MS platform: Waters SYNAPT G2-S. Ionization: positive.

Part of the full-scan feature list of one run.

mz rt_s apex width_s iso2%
209.1718 624 1.3e3 113 -
290.1594 628 2.4e5 15 2
214.0065 628 9.8e3 12 -
129.0550 628 2.7e3 15 -
359.9617 628 1.6e3 12 -
160.1335 632 4.3e5 17 1
101.0602 632 4.0e4 17 -
144.9275 632 4.8e3 32 -
217.1045 632 4.6e3 44 -
252.1438 632 4.1e3 24 -
217.1546 632 3.2e3 20 -
233.1497 632 2.8e3 15 -
273.1666 632 1.6e3 48 -
290.8841 632 1.6e3 25 -
261.1298 632 1.4e3 48 -
276.1439 635 7.4e4 15 -
128.9539 635 3.4e4 25 -
274.9095 635 7.4e3 20 -
340.8815 635 6.7e3 20 -
234.9178 635 4.2e3 25 -
446.8454 635 4.1e3 15 -
380.8735 635 3.8e3 20 -
316.9198 635 2.6e3 25 -
486.8374 635 2.2e3 15 -
552.8090 635 2.0e3 15 -
260.0266 635 1.8e3 15 -
356.9130 635 1.7e3 20 -
356.8555 635 1.5e3 25 -
422.8831 635 1.2e3 15 -
258.1099 640 2.3e5 17 -
280.0916 640 1.5e5 13 -
104.1075 640 1.3e5 17 -
221.0185 640 5.1e4 13 -
334.1855 640 1.7e4 17 -
184.0735 640 9.4e3 17 -
198.9742 640 3.7e3 17 -
342.1127 640 3.2e3 17 -
124.9999 640 1.8e3 13 -
203.1388 640 1.7e3 25 -
104.9928 640 1.4e3 17 -
365.1046 644 2.3e5 17 2
267.0445 644 1.6e4 17 -
296.0654 644 9.3e3 17 -
145.0501 644 7.8e3 21 -
325.1123 644 5.9e3 17 -
289.0263 644 5.2e3 17 -
381.0787 644 4.5e3 21 -
163.0602 644 4.1e3 21 -
147.0026 644 2.6e3 17 -
290.1809 644 2.5e3 17 -
245.0632 644 2.3e3 17 -
207.0239 644 2.2e3 17 -
127.0394 644 2.1e3 17 -
342.1381 644 1.7e3 17 -
189.1236 648 3.9e3 13 -
129.1026 648 2.2e3 17 -
320.1698 648 1.6e3 21 -
306.1540 652 2.8e4 13 -
369.2121 652 1.3e4 24 -
164.9208 652 1.1e4 17 -
357.2120 652 1.0e4 24 -
434.1164 652 4.6e3 13 -
180.8942 652 1.9e3 15 -
241.0306 652 1.3e3 15 -
263.0126 652 1.3e3 15 -
350.1798 657 1.1e4 12 -
304.1601 660 4.1e3 16 -
260.1709 660 2.8e3 20 -
206.1518 660 1.9e3 113 -
261.1438 664 8.1e4 15 -
310.1751 664 2.7e3 37 -
348.0691 668 9.4e3 16 -
136.0622 668 3.7e3 16 -
478.1051 677 8.0e3 13 -
401.2131 677 4.5e3 20 -
380.1285 677 2.7e3 13 -
500.0872 677 1.6e3 13 -
836.2341 680 2.8e3 141 -
198.0887 680 2.4e3 15 -
100.1122 680 2.3e3 12 -
160.9011 680 1.3e3 48 -
530.2720 685 1.9e3 15 -
415.0349 688 1.5e3 271 -
715.1799 692 2.3e3 15 -
664.7803 692 1.6e3 41 -
586.1736 697 2.1e4 17 11
688.1905 697 4.6e3 20 -
542.1837 697 3.4e3 17 -
646.1389 697 2.6e3 17 -
608.1555 697 2.6e3 17 -
628.1276 697 1.5e3 17 -
427.0933 713 1.6e4 12 9
298.0517 713 1.4e4 12 -
449.0756 713 3.8e3 12 -
465.0487 713 3.2e3 12 -
686.1512 713 1.6e3 12 -
664.1686 717 1.7e4 17 15
312.1643 725 1.3e3 28 -
612.1786 741 1.8e3 218 -
527.1559 745 1.4e4 17 -
